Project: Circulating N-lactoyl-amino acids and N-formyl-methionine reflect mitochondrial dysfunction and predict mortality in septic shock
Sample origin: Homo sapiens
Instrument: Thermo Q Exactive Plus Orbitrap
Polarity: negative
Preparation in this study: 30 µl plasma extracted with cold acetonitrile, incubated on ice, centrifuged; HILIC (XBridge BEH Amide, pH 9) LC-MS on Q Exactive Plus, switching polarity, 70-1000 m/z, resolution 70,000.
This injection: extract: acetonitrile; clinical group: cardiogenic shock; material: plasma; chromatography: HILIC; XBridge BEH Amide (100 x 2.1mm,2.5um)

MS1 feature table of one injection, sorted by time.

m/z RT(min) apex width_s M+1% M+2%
171.139 6.72 1.0e5 19 - -
88.040 6.74 7.4e5 8 - -
86.025 6.74 2.8e5 7 - -
337.021 6.74 2.3e5 6 - -
169.977 6.74 1.8e5 7 - -
126.017 6.74 1.5e5 21 - -
973.139 6.74 1.2e5 6 - -
127.051 6.74 6.7e4 12 - -
366.986 6.76 3.4e5 9 - -
205.035 6.78 1.0e6 12 6 -
397.079 6.78 4.3e5 10 - -
237.007 6.78 1.7e5 9 - -
703.034 6.78 5.7e4 9 - -
682.054 6.78 5.4e4 6 - -
209.030 6.80 5.7e5 21 - -
91.030 6.80 1.9e5 14 - -
143.021 6.80 1.2e5 28 - -
250.987 6.80 9.1e4 8 - -
148.041 6.80 8.6e4 213 - -
175.025 6.80 7.4e4 6 - -
227.087 6.80 6.5e4 48 - -
125.024 6.80 5.9e4 39 - -
307.078 6.82 5.6e5 6 12 -
272.072 6.82 1.3e5 7 - -
235.046 6.82 1.2e5 8 - -
627.138 6.82 1.2e5 12 23 -
127.001 6.82 9.9e4 72 - -
219.015 6.82 8.4e4 6 - -
337.041 6.82 7.1e4 8 - -
957.176 6.82 6.4e4 5 - -
83.014 6.82 5.7e4 33 - -
331.079 6.82 5.2e4 5 - -
92.035 6.84 6.4e5 504 - -
129.019 6.84 6.1e5 18 - -
294.994 6.84 5.2e5 8 - -
117.019 6.84 1.7e5 33 - -
293.998 6.84 1.6e5 6 - -
665.085 6.84 1.2e5 11 - -
99.009 6.84 1.0e5 173 - -
448.990 6.84 8.7e4 18 - -
687.068 6.84 7.3e4 7 - -
305.063 6.84 7.3e4 6 - -
101.061 6.86 8.8e5 448 - -
87.009 6.86 7.0e5 17 3 -
411.032 6.86 7.9e4 9 - -
335.048 6.88 4.2e5 22 12 -
449.153 6.88 3.2e5 5 - -
401.069 6.88 2.7e5 8 14 -
433.015 6.88 2.1e5 17 - -
91.030 6.88 2.0e5 46 - -
118.942 6.88 1.1e5 47 - -
191.034 6.88 9.7e4 12 - -
154.999 6.88 8.8e4 12 - -
150.056 6.88 7.1e4 78 - -
224.073 6.88 6.7e4 6 - -
129.092 6.88 5.9e4 332 - -
147.030 6.90 6.6e5 30 5 -
73.030 6.90 5.9e5 529 - -
191.107 6.90 3.0e5 11 - -
122.025 6.90 2.1e5 53 - -
357.030 6.90 1.9e5 34 13 -
190.935 6.90 1.8e5 6 - -
439.033 6.90 8.0e4 34 - -
392.131 6.90 6.8e4 5 - -
407.090 6.90 6.5e4 7 - -
261.073 6.90 6.1e4 7 - -
136.052 6.90 5.5e4 116 - -
138.020 6.90 4.9e4 362 - -
649.121 6.90 4.9e4 8 - -
191.037 6.90 4.9e4 11 - -
100.986 6.92 2.4e5 271 - -
335.158 6.92 1.7e5 7 - -
146.025 6.92 8.7e4 329 - -
373.003 6.92 7.9e4 39 - -
114.980 6.92 6.6e4 275 - -
213.002 6.92 5.8e4 69 - -
515.018 6.92 5.2e4 13 - -
157.123 6.94 1.0e5 363 - -
162.049 6.94 8.6e4 47 - -
200.945 6.94 7.9e4 67 - -
293.136 6.96 3.9e5 11 13 -
342.000 6.96 3.2e5 28 - -
503.162 6.96 2.5e5 9 18 -
563.183 6.96 1.6e5 9 30 -
341.109 6.96 1.3e5 7 - -
346.000 6.96 1.0e5 26 - -
299.156 6.96 8.7e4 11 - -
173.093 6.96 5.4e4 10 - -
296.038 6.98 1.9e5 19 - -
455.007 6.98 6.3e4 67 - -
165.019 6.98 5.6e4 360 - -
253.032 7.00 1.9e5 15 - -
177.041 7.02 5.8e4 175 - -
141.011 7.02 5.2e4 20 - -
313.172 7.04 9.0e4 9 - -
117.016 7.04 7.5e4 37 - -
307.151 7.06 3.8e5 11 13 -
145.014 7.06 7.2e4 43 - -
187.109 7.06 5.5e4 8 - -
120.013 7.08 4.1e5 14 - -
260.999 7.08 3.0e5 17 6 9
122.976 7.08 1.2e5 14 - -
151.985 7.08 1.0e5 14 - -
149.046 7.08 9.8e4 100 - -
300.991 7.08 7.5e4 17 - -
343.003 7.08 6.8e4 19 - -
240.016 7.08 5.1e4 13 - -
119.976 7.11 1.6e5 14 - -
320.063 7.11 1.1e5 6 - -
211.028 7.11 5.8e4 44 - -
146.046 7.13 1.6e5 148 - -
118.041 7.13 7.8e4 250 - -
191.056 7.13 6.3e4 104 - -
165.041 7.15 5.4e5 111 - -
140.012 7.17 7.3e4 67 - -
155.002 7.19 1.0e6 62 - -
135.030 7.19 9.4e5 106 - -
163.025 7.19 9.9e4 134 - -
221.060 7.21 2.3e5 12 8 -
167.046 7.21 9.7e4 102 - -
103.004 7.21 8.1e4 123 - -
82.954 7.21 5.0e4 79 - -
196.984 7.21 4.9e4 75 - -
167.021 7.23 3.9e5 17 7 -
203.104 7.23 1.1e5 8 - -
202.120 7.23 5.7e4 13 - -
172.958 7.26 9.0e5 13 - -
147.041 7.26 5.2e4 51 - -
155.046 7.28 1.4e5 97 - -
220.945 7.28 8.8e4 68 - -
142.996 7.39 6.8e4 79 - -
246.981 7.43 2.2e5 68 - -
204.971 7.43 1.3e5 70 - -
345.016 7.43 6.9e4 62 - -
182.032 7.45 3.5e5 104 - -
167.021 7.45 3.3e5 20 - -
263.013 7.45 1.2e5 67 - -
328.985 7.45 9.4e4 66 - -
215.033 7.50 1.2e5 95 - -
665.215 7.52 2.0e5 9 26 -
201.136 7.58 2.3e5 12 8 -
167.021 7.67 3.0e5 5 - -
302.948 7.71 4.8e4 59 - -
155.002 7.74 8.5e5 16 - -
262.955 7.74 1.1e5 68 - -
364.961 7.74 1.0e5 50 - -
286.974 7.74 7.5e4 62 - -
181.010 7.76 5.0e5 279 - -
167.021 7.76 3.1e5 14 - -
183.016 7.78 6.7e4 92 - -
146.966 7.80 7.8e4 72 - -
344.959 7.80 5.0e4 64 - -
282.958 7.87 2.1e5 52 - -
260.976 7.87 1.9e5 56 - -
305.023 7.87 9.7e4 66 - -
116.973 7.87 6.5e4 73 - -
380.935 7.87 6.2e4 50 - -
200.955 7.87 5.2e4 58 - -
118.952 7.87 4.8e4 63 - -
91.030 7.89 1.8e5 16 - -
298.932 7.89 1.1e5 51 - -
200.987 7.93 6.3e4 65 - -
213.086 8.04 1.1e5 39 - -
305.048 8.06 1.7e5 26 13 -
277.090 8.06 1.4e5 16 - -
255.108 8.08 7.3e5 15 10 -
293.064 8.08 2.6e5 16 6 -
369.198 8.08 2.3e5 10 13 -
195.086 8.08 2.3e5 12 7 -
337.111 8.08 1.3e5 17 - -
193.035 8.08 1.1e5 92 - -
375.067 8.08 9.9e4 16 - -
311.146 8.08 9.4e4 15 - -
347.216 8.08 9.1e4 10 - -
216.135 8.08 8.6e4 11 - -
327.177 8.08 8.2e4 12 - -
174.102 8.08 7.8e4 15 - -
419.114 8.08 6.6e4 12 - -
451.202 8.08 6.1e4 10 - -
391.041 8.08 4.9e4 16 - -
271.082 8.10 1.7e5 16 - -
156.078 8.10 8.3e4 14 - -
118.051 8.10 6.6e4 83 - -
104.036 8.10 5.0e4 86 - -
145.092 8.12 8.0e4 6 - -
154.062 8.14 6.9e5 22 7 -
91.030 8.14 1.8e5 40 - -
169.062 8.14 5.0e4 30 - -
146.102 8.16 8.4e5 12 3 -
94.981 8.16 3.6e5 138 - -
189.125 8.16 2.3e5 11 8 -
341.192 8.16 1.3e5 11 - -
299.170 8.16 8.7e4 16 - -
107.046 8.16 8.2e4 90 - -
333.080 8.16 7.4e4 10 - -
230.076 8.16 5.5e4 14 - -
319.064 8.18 5.9e5 14 9 -
325.162 8.18 2.2e5 14 16 -
267.094 8.18 6.5e4 14 - -
185.091 8.20 1.6e5 15 - -
